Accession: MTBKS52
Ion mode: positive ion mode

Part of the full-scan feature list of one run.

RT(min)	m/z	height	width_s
15.77	145.961	2.8e1	4
15.77	525.529	2.5e1	5
15.77	138.982	2.1e1	11
15.78	141.986	4.9e1	6
15.78	932.635	4.7e1	11
15.78	588.541	3.8e1	3
15.78	145.957	3.0e1	7
15.78	498.504	2.7e1	10
15.78	609.615	2.5e1	4
15.78	558.498	2.4e1	11
15.78	541.562	2.2e1	5
15.78	514.535	1.6e1	11
15.78	105.955	1.3e1	4
15.79	636.647	4.7e1	8
15.79	565.551	4.1e1	14
15.79	660.646	4.0e1	15
15.79	621.626	2.9e1	8
15.79	658.636	2.7e1	2
15.79	677.676	2.2e1	3
15.79	555.572	2.1e1	15
15.79	645.600	2.1e1	7
15.79	587.534	2.0e1	3
15.79	675.657	1.9e1	5
15.79	716.192	1.2e1	3
15.80	938.592	4.6e1	5
15.80	650.644	4.5e1	8
15.80	354.200	2.5e1	4
15.80	715.199	2.1e1	6
15.80	480.453	1.9e1	4
15.80	927.250	1.7e1	8
15.80	511.507	1.7e1	3
15.80	158.966	1.6e1	10
15.80	548.519	4.7e1	13
15.80	600.549	3.8e1	4
15.80	933.646	1.9e1	3
15.80	101.012	1.7e1	10
15.80	380.326	1.2e1	5
15.81	582.601	4.3e1	13
15.81	633.610	2.5e1	5
15.81	629.581	2.4e1	5
15.81	506.472	2.2e1	7
15.81	611.637	1.8e1	4
15.81	391.296	1.5e1	3
15.81	149.027	1.1e1	5
15.81	117.965	1.1e1	8
15.82	610.618	4.3e1	7
15.82	616.584	4.1e1	10
15.82	496.484	2.5e1	5
15.82	494.469	2.1e1	6
15.82	112.088	2.1e1	18
15.82	682.626	1.8e1	8
15.82	103.961	1.8e1	6
15.82	100.957	9.1e0	5
15.83	634.632	5.1e1	15
15.83	357.272	2.9e1	7
15.83	397.223	2.8e1	4
15.83	694.719	2.5e1	4
15.83	115.969	2.4e1	7
15.83	559.507	1.5e1	6
15.83	751.521	1.2e1	4
15.83	171.150	1.1e1	7
15.84	637.633	3.2e1	4
15.84	551.534	3.2e1	12
15.84	631.595	2.6e1	9
15.84	601.536	2.4e1	4
15.84	702.682	2.3e1	14
15.84	680.676	2.2e1	4
15.84	357.260	2.0e1	9
15.84	573.513	2.0e1	5
15.84	584.520	1.9e1	4
15.84	653.693	1.8e1	4
15.84	481.303	1.3e1	5
15.85	672.649	3.0e1	10
15.85	577.546	2.9e1	6
15.85	586.532	2.9e1	11
15.85	532.492	2.7e1	10
15.85	443.330	2.2e1	4
15.85	528.426	1.8e1	4
15.85	136.024	1.4e1	7
15.85	619.442	1.2e1	4
15.86	141.983	4.9e1	3
15.86	574.532	4.3e1	40
15.86	510.506	4.2e1	6
15.86	508.489	3.6e1	12
15.86	628.582	3.3e1	6
15.86	686.664	2.6e1	3
15.86	581.578	3.5e1	5
15.86	692.709	3.2e1	7
15.86	401.281	2.4e1	4
15.86	165.995	1.8e1	7
15.86	599.514	1.2e1	4
15.86	781.619	1.0e1	5
15.86	740.709	9.1e0	4
15.87	644.608	4.0e1	5
15.87	637.648	3.5e1	28
15.87	627.572	1.6e1	2
15.87	708.491	1.3e1	3
15.88	638.659	4.4e1	11
15.88	522.506	3.9e1	3
15.88	339.349	2.8e1	7
15.88	647.623	2.6e1	16
15.88	525.519	2.5e1	5
15.88	654.682	2.1e1	5
15.88	284.920	2.0e1	3
15.88	399.311	2.0e1	6
15.88	514.526	1.9e1	5
15.88	103.954	1.7e1	4
15.88	513.520	1.5e1	4
15.88	599.651	1.2e1	5
15.89	648.639	5.3e1	9
15.89	622.629	5.0e1	9
15.89	563.537	3.1e1	4
15.89	666.690	2.8e1	6
15.89	927.259	2.1e1	6
15.89	500.525	1.4e1	5
15.90	588.552	4.4e1	10
15.90	658.619	4.3e1	5
15.90	384.350	3.0e1	5
15.90	539.536	2.9e1	6
15.90	688.676	2.5e1	4
15.90	105.958	1.1e1	3
15.90	531.370	1.0e1	5
15.91	591.568	4.7e1	9
15.91	243.887	4.3e1	4
15.91	572.524	3.1e1	7
15.91	546.498	2.9e1	7
15.91	675.643	2.3e1	5
15.91	521.487	2.1e1	25
15.91	673.648	1.6e1	4
15.91	509.491	1.5e1	9
15.91	114.015	1.2e1	5
15.91	273.166	9.1e0	3
15.91	550.531	5.2e1	7
15.91	650.653	4.4e1	6
15.91	662.654	4.1e1	6
15.91	540.547	3.9e1	6
15.91	734.747	1.5e1	6
15.92	593.584	3.8e1	5
15.92	141.989	3.6e1	10
15.92	520.491	3.3e1	13
15.92	614.554	3.2e1	7
15.92	631.605	2.9e1	6
15.92	357.265	2.7e1	3
15.92	570.583	2.3e1	4
15.92	101.011	1.8e1	7
15.93	624.647	4.8e1	9
15.94	243.891	4.2e1	13
15.94	610.625	4.1e1	8
15.94	672.635	3.6e1	3
15.94	678.698	3.2e1	9
15.94	523.502	2.8e1	5
15.94	629.569	2.5e1	4
15.94	728.696	1.8e1	5
15.94	547.496	1.8e1	10
15.94	490.441	1.4e1	5
15.94	599.530	1.3e1	4
15.95	567.568	3.9e1	12
15.95	140.998	3.8e1	7
15.95	555.562	2.7e1	11
15.95	413.267	2.1e1	3
15.95	558.493	2.1e1	6
15.95	541.558	1.6e1	7
15.95	928.244	1.6e1	10
15.96	593.574	4.3e1	5
15.96	565.554	4.1e1	4
15.96	676.678	3.0e1	4
15.96	686.654	3.0e1	6
15.96	643.596	2.6e1	3
15.96	103.959	2.2e1	14
15.96	525.512	2.2e1	4
15.96	100.961	1.3e1	5
15.96	489.345	1.1e1	4
15.97	182.968	4.1e1	4
15.97	534.506	3.2e1	7
15.97	688.660	3.2e1	8
15.97	603.567	2.9e1	4
15.97	142.997	2.2e1	7
15.97	115.967	1.7e1	7
15.97	436.374	1.4e1	4
15.97	637.369	1.1e1	5
15.97	522.499	3.4e1	5
15.97	498.500	3.0e1	13
15.97	549.525	2.9e1	4
15.97	654.587	2.7e1	4
15.97	525.533	2.2e1	5
15.97	677.691	1.5e1	7
15.98	635.629	4.0e1	3
15.98	674.655	3.9e1	11
15.98	690.683	3.4e1	8
15.98	670.634	2.7e1	11
15.98	586.545	2.7e1	8
15.98	570.471	2.0e1	6
15.98	657.598	1.9e1	7
15.99	590.563	5.2e1	5
15.99	648.638	5.1e1	2
15.99	633.616	3.5e1	7
15.99	666.700	3.1e1	4
15.99	589.559	2.6e1	3
15.99	583.606	2.4e1	4
15.99	384.346	2.4e1	16
